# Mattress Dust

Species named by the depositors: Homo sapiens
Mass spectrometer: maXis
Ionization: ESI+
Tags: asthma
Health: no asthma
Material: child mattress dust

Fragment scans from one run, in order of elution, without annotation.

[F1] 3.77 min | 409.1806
349.1827 0.338; 350.1831 0.074; 407.1887 1.000

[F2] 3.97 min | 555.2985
244.9744 0.031; 262.9843 0.042; 555.2989 1.000

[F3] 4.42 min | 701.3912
701.3932 1.000

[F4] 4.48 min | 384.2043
133.0888 0.082; 144.0754 0.050; 174.0731 0.046; 384.2029 1.000

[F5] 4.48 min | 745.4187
745.4188 1.000

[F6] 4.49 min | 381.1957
163.0295 0.206; 189.0407 0.166; 196.0850 0.327; 205.0905 0.241; 233.0697 0.497; 234.0699 0.181; 259.0841 0.224; 277.0925 0.249; 303.1155 0.171; 321.1210 0.284; 359.1820 0.319; 381.1945 1.000

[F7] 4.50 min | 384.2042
133.0869 0.131; 233.0714 0.162; 381.1943 0.138; 381.6868 0.122; 384.2037 1.000

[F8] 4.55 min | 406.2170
233.0716 0.075; 404.7121 0.065; 406.2160 1.000

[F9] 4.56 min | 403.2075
133.0868 0.511; 144.0737 0.390; 174.0720 0.402; 177.1158 0.423; 189.0435 0.553; 196.0901 0.568; 207.0564 0.378; 218.1007 0.586; 227.0630 0.320; 277.0973 0.414; 403.2133 1.000

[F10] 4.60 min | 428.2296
177.1087 0.048; 261.0423 0.035; 277.0915 0.040; 425.2169 0.040; 425.7227 0.044; 426.2293 0.068; 428.2305 1.000

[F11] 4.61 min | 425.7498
133.0911 1.000; 177.1104 0.762; 218.0982 0.758; 233.0663 0.829; 240.1121 0.592; 251.0828 0.881; 277.0923 0.659; 403.2125 0.535; 406.2180 0.796

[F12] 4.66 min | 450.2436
120.0488 0.037; 133.0878 0.029; 196.0814 0.030; 233.0756 0.035; 447.2349 0.065; 447.7398 0.045; 448.2337 0.044; 450.2437 1.000
